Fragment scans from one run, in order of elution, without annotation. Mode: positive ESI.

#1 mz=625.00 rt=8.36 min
mz = [529.2773, 280.2065, 282.2219, 497.2356, 328.3001, 314.2846, 266.1903, 268.2060, 326.2842, 327.1679]
intensity = [100, 73, 71, 59, 55, 52, 51, 41, 38, 37]

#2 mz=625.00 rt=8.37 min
mz = [529.2778, 280.2061, 282.2218, 327.1681, 266.1910, 328.3004, 497.2365, 314.2847, 300.2866, 268.2059]
intensity = [100, 85, 76, 65, 64, 63, 61, 58, 52, 48]

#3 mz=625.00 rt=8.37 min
mz = [327.1685, 280.2058, 282.2218, 529.2778, 266.1908, 328.2999, 300.2865, 314.2839, 497.2365, 298.2536]
intensity = [100, 94, 84, 80, 78, 72, 67, 67, 62, 51]

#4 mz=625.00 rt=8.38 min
mz = [327.1684, 280.2065, 282.2219, 328.3004, 266.1903, 314.2845, 412.3218, 300.2880, 268.2062, 256.1708]
intensity = [100, 79, 69, 60, 60, 59, 58, 48, 48, 47]

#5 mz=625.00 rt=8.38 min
mz = [412.3215, 327.1682, 256.1708, 280.2061, 282.2216, 328.3002, 266.1908, 314.2848, 298.2538, 268.2063]
intensity = [100, 74, 63, 59, 56, 50, 49, 49, 39, 39]

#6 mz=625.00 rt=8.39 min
mz = [412.3209, 256.1709, 280.2068, 282.2219, 327.1678, 266.1902, 328.3002, 270.2213, 314.2845, 298.2535]
intensity = [100, 66, 48, 47, 41, 37, 37, 35, 34, 29]

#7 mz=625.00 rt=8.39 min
mz = [412.3208, 256.1704, 282.2219, 280.2064, 270.2217, 381.2611, 328.3004, 429.1899, 314.2843, 266.1908]
intensity = [100, 78, 46, 45, 44, 39, 37, 36, 34, 30]

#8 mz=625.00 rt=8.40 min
mz = [412.3218, 256.1703, 429.1888, 381.2613, 280.2062, 282.2218, 270.2215, 328.2998, 573.3037, 314.2847]
intensity = [100, 93, 87, 60, 60, 57, 57, 48, 44, 43]

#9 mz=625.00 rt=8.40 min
mz = [429.1887, 256.1707, 573.3033, 381.2613, 282.2217, 412.3213, 270.2215, 280.2064, 328.3001, 314.2851]
intensity = [100, 58, 50, 48, 43, 43, 39, 37, 30, 27]

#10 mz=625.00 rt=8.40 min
mz = [429.1888, 573.3037, 381.2616, 256.1706, 282.2222, 270.2219, 425.2873, 280.2062, 430.1923, 328.2998]
intensity = [100, 48, 32, 30, 30, 26, 26, 26, 22, 20]

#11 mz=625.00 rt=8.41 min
mz = [429.1881, 573.3032, 425.2868, 282.2215, 381.2606, 430.1915, 280.2063, 270.2210, 328.3001, 256.1706]
intensity = [100, 45, 30, 24, 23, 22, 21, 20, 19, 17]

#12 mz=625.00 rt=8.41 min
mz = [429.1887, 573.3037, 425.2870, 282.2219, 430.1919, 280.2065, 328.2999, 270.2223, 207.0652, 381.2615]
intensity = [100, 39, 32, 23, 22, 19, 18, 17, 16, 15]

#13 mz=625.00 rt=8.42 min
mz = [429.1884, 425.2869, 573.3032, 282.2219, 430.1914, 280.2061, 207.0656, 328.2998, 270.2215, 250.1589]
intensity = [100, 36, 34, 26, 21, 20, 20, 19, 17, 15]

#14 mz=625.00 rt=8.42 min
mz = [429.1883, 425.2874, 282.2218, 573.3036, 328.3003, 207.0654, 280.2059, 250.1588, 430.1920, 497.2360]
intensity = [100, 38, 30, 28, 25, 25, 25, 24, 22, 21]

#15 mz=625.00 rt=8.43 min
mz = [429.1887, 250.1591, 282.2219, 497.2367, 425.2881, 328.3002, 280.2062, 621.4185, 207.0663, 333.2039]
intensity = [100, 47, 43, 39, 39, 36, 35, 33, 32, 28]

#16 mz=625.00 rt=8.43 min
mz = [429.1885, 250.1595, 497.2361, 621.4182, 282.2212, 280.2064, 333.2037, 328.3006, 221.1201, 207.0658]
intensity = [100, 98, 66, 64, 60, 55, 53, 51, 49, 45]

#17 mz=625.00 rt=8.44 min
mz = [250.1595, 429.1887, 621.4183, 497.2363, 221.1203, 282.2220, 280.2061, 333.2036, 328.3001, 617.3307]
intensity = [100, 70, 62, 62, 55, 54, 49, 46, 43, 39]

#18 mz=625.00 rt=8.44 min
mz = [250.1593, 429.1893, 617.3295, 621.4183, 221.1205, 497.2363, 282.2217, 280.2063, 328.3002, 333.2042]
intensity = [100, 84, 65, 63, 57, 53, 44, 43, 38, 37]

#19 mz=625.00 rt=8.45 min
mz = [429.1884, 250.1592, 617.3298, 621.4186, 221.1202, 280.2060, 497.2361, 282.2214, 290.2846, 236.1436]
intensity = [100, 89, 86, 59, 47, 38, 35, 34, 30, 28]

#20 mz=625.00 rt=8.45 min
mz = [429.1887, 617.3301, 250.1596, 621.4187, 221.1205, 280.2063, 618.3337, 282.2214, 430.1926, 497.2361]
intensity = [100, 76, 63, 48, 31, 27, 24, 23, 21, 19]

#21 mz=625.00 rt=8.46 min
mz = [429.1887, 617.3303, 250.1597, 621.4188, 423.1998, 430.1922, 221.1201, 280.2066, 618.3333, 282.2221]
intensity = [100, 64, 47, 44, 25, 23, 22, 22, 20, 19]

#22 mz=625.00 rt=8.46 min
mz = [429.1882, 617.3291, 621.4182, 423.1992, 250.1592, 515.2632, 430.1914, 280.2064, 282.2216, 221.1201]
intensity = [100, 54, 51, 48, 42, 23, 22, 20, 20, 19]

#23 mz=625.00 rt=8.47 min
mz = [429.1887, 423.1989, 621.4186, 617.3295, 515.2637, 250.1593, 425.2876, 430.1931, 282.2213, 280.2067]
intensity = [100, 94, 60, 41, 36, 36, 28, 21, 21, 20]

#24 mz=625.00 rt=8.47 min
mz = [423.1995, 429.1891, 621.4191, 515.2634, 425.2880, 424.2025, 250.1592, 617.3300, 282.2216, 622.4226]
intensity = [100, 52, 51, 30, 26, 20, 19, 17, 16, 16]

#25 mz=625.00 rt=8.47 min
mz = [423.2003, 621.4204, 429.1898, 425.2892, 424.2036, 515.2647, 276.1027, 279.2808, 469.3151, 282.2226]
intensity = [100, 38, 24, 23, 20, 20, 18, 16, 13, 13]

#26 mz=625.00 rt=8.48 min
mz = [423.1990, 621.4181, 276.1021, 425.2874, 424.2025, 469.3135, 279.2797, 515.2632, 429.1891, 622.4218]
intensity = [100, 41, 26, 21, 20, 18, 16, 14, 13, 12]

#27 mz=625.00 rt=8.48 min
mz = [423.1986, 621.4182, 276.1021, 469.3131, 425.2872, 424.2022, 279.2801, 622.4207, 282.2220, 515.2630]
intensity = [100, 47, 36, 24, 20, 20, 15, 13, 13, 10]

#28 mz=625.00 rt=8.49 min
mz = [423.1992, 621.4187, 276.1024, 469.3136, 424.2027, 622.4224, 425.2878, 282.2218, 279.2798, 280.2064]
intensity = [100, 64, 51, 30, 19, 19, 18, 16, 13, 13]

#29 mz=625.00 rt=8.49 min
mz = [423.1994, 621.4191, 276.1024, 469.3133, 622.4219, 311.1271, 282.2222, 424.2028, 305.1096, 425.2879]
intensity = [100, 93, 69, 39, 28, 28, 21, 19, 18, 17]

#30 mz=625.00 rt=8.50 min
mz = [621.4186, 423.1992, 276.1023, 311.1269, 622.4220, 469.3138, 305.1100, 429.1884, 282.2221, 599.2641]
intensity = [100, 76, 60, 35, 31, 28, 24, 22, 21, 17]

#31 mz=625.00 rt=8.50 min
mz = [621.4185, 423.1995, 276.1023, 311.1269, 622.4222, 305.1096, 429.1885, 599.2642, 282.2220, 469.3139]
intensity = [100, 72, 36, 35, 30, 25, 25, 19, 18, 17]

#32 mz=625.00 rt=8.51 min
mz = [621.4189, 423.1991, 311.1269, 622.4223, 429.1888, 305.1094, 276.1023, 424.2025, 599.2644, 282.2214]
intensity = [100, 82, 33, 30, 24, 24, 19, 17, 17, 16]

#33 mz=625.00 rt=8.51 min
mz = [423.1993, 621.4188, 311.1272, 622.4219, 424.2029, 305.1102, 429.1888, 203.1069, 599.2646, 282.2224]
intensity = [100, 85, 27, 26, 20, 20, 20, 16, 13, 12]

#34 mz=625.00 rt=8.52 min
mz = [423.1991, 621.4188, 424.2023, 622.4221, 311.1270, 305.1096, 203.1069, 429.1885, 599.2646, 282.2220]
intensity = [100, 67, 21, 20, 20, 15, 15, 12, 9, 9]

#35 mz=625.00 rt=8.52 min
mz = [423.1991, 621.4184, 424.2024, 622.4222, 311.1270, 203.1069, 305.1097, 175.1129, 282.2221, 429.1887]
intensity = [100, 59, 21, 18, 16, 15, 11, 8, 8, 8]

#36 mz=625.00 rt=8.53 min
mz = [423.1993, 621.4184, 424.2026, 622.4221, 311.1270, 203.1070, 305.1097, 268.2061, 547.3447, 282.2221]
intensity = [100, 57, 20, 18, 16, 13, 10, 8, 8, 8]

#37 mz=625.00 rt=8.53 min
mz = [423.1991, 621.4184, 424.2023, 622.4224, 311.1265, 469.3130, 513.3395, 547.3450, 203.1066, 282.2220]
intensity = [100, 60, 20, 19, 16, 12, 12, 11, 11, 10]

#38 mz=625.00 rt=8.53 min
mz = [423.1990, 621.4182, 469.3127, 622.4219, 513.3392, 424.2025, 311.1270, 547.3455, 282.2216, 305.1090]
intensity = [100, 82, 26, 26, 22, 21, 21, 18, 13, 12]

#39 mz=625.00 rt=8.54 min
mz = [621.4189, 423.1994, 469.3135, 513.3392, 622.4227, 547.3453, 311.1270, 200.2014, 282.2220, 424.2029]
intensity = [100, 84, 47, 31, 30, 25, 22, 22, 18, 16]

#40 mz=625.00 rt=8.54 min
mz = [621.4182, 200.2013, 469.3136, 423.1989, 513.3395, 547.3452, 622.4218, 311.1266, 282.2215, 268.2059]
intensity = [100, 93, 66, 54, 34, 33, 30, 21, 20, 18]

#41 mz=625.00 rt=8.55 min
mz = [200.2013, 621.4182, 469.3134, 201.2046, 88.0761, 102.0918, 513.3394, 547.3457, 423.1995, 622.4214]
intensity = [100, 36, 26, 15, 14, 13, 13, 12, 11, 10]

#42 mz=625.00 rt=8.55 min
mz = [200.2017, 621.4180, 201.2047, 88.0759, 102.0916, 469.3136, 547.3456, 513.3389, 429.1887, 314.2849]
intensity = [100, 19, 18, 17, 15, 14, 8, 6, 6, 6]

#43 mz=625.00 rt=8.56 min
mz = [200.2020, 88.0759, 201.2043, 102.0916, 621.4175, 469.3130, 429.1882, 116.1074, 547.3452, 314.2841]
intensity = [100, 23, 22, 19, 13, 9, 8, 7, 6, 5]

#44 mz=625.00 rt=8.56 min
mz = [200.2025, 88.0759, 201.2046, 102.0916, 621.4178, 429.1886, 116.1072, 547.3452, 219.1747, 469.3135]
intensity = [100, 26, 25, 22, 10, 8, 8, 6, 6, 5]

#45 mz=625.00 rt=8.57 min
mz = [200.2026, 88.0760, 201.2045, 102.0915, 429.1885, 116.1072, 219.1747, 621.4178, 423.1993, 547.3454]
intensity = [100, 29, 25, 24, 9, 9, 8, 8, 6, 6]

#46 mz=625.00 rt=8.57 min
mz = [200.2015, 88.0759, 102.0916, 201.2054, 116.1073, 219.1747, 423.1995, 429.1884, 621.4183]
intensity = [100, 16, 14, 13, 5, 5, 5, 5, 4]

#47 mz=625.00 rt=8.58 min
mz = [200.2010, 88.0758, 201.2043, 102.0915, 423.1987, 116.1073, 219.1745, 429.1885]
intensity = [100, 16, 14, 13, 6, 5, 5, 4]

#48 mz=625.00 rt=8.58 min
mz = [200.2016, 88.0758, 201.2047, 102.0916, 423.1989, 116.1069]
intensity = [100, 14, 12, 12, 7, 4]

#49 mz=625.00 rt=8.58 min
mz = [200.2023, 88.0759, 201.2046, 102.0916, 423.1989, 330.3361, 116.1074, 429.1887, 547.3454, 621.4179]
intensity = [100, 24, 22, 21, 18, 8, 8, 6, 6, 5]

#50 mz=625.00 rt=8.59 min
mz = [200.2020, 88.0759, 423.1993, 201.2049, 102.0917, 330.3367, 513.3395, 339.1936, 116.1075, 547.3457]
intensity = [100, 20, 19, 19, 17, 9, 8, 7, 7, 6]

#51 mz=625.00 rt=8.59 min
mz = [200.2013, 423.1987, 88.0759, 201.2045, 513.3390, 102.0915, 339.1929, 330.3356, 547.3450, 429.1883]
intensity = [100, 21, 16, 16, 14, 14, 10, 9, 7, 7]

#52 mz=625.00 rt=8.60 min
mz = [200.2012, 513.3395, 423.1991, 339.1927, 201.2047, 88.0760, 330.3357, 102.0918, 509.2363, 547.3452]
intensity = [100, 28, 24, 15, 13, 13, 12, 12, 11, 11]

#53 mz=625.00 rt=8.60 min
mz = [200.2009, 513.3398, 423.1991, 339.1929, 429.1889, 509.2361, 496.2635, 557.3654, 547.3452, 403.2463]
intensity = [100, 62, 29, 28, 24, 23, 21, 20, 19, 17]

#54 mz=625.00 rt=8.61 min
mz = [513.3394, 200.2009, 429.1882, 403.2452, 389.2654, 509.2359, 557.3657, 339.1924, 496.2638, 547.3450]
intensity = [100, 87, 62, 56, 56, 47, 44, 42, 38, 31]

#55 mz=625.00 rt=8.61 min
mz = [389.2659, 403.2458, 429.1885, 513.3397, 331.2631, 557.3652, 200.2010, 509.2358, 343.1314, 496.2641]
intensity = [100, 93, 89, 86, 52, 49, 49, 47, 42, 38]

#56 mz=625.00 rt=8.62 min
mz = [389.2656, 403.2450, 429.1883, 331.2630, 513.3391, 343.1317, 557.3654, 303.2684, 509.2366, 282.2213]
intensity = [100, 91, 79, 54, 44, 40, 36, 34, 29, 26]

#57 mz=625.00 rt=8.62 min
mz = [389.2656, 403.2451, 429.1881, 98.9842, 331.2629, 343.1310, 481.2879, 518.2765, 303.2686, 557.3650]
intensity = [100, 94, 76, 62, 55, 45, 43, 40, 36, 31]

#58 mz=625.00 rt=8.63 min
mz = [98.9845, 389.2661, 403.2457, 481.2879, 429.1886, 518.2775, 343.1319, 331.2631, 303.2688, 282.2219]
intensity = [100, 75, 65, 61, 54, 45, 41, 39, 27, 25]

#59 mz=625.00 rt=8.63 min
mz = [98.9844, 481.2880, 389.2656, 403.2455, 518.2767, 343.1322, 429.1883, 368.2048, 208.9534, 331.2634]
intensity = [100, 68, 36, 33, 32, 29, 29, 27, 21, 19]

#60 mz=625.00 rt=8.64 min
mz = [98.9843, 481.2882, 343.1319, 368.2040, 518.2764, 208.9532, 557.3655, 389.2651, 280.2062, 429.1884]
intensity = [100, 71, 28, 26, 22, 21, 21, 18, 17, 17]

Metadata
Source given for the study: cover crops
This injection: method: UPLC T3 column, positive mode, Q-TOF DIA; setting: hydroponic; material: root exudate
Project: CoverCrop RootExudates LCMS/MS DIA
Accession: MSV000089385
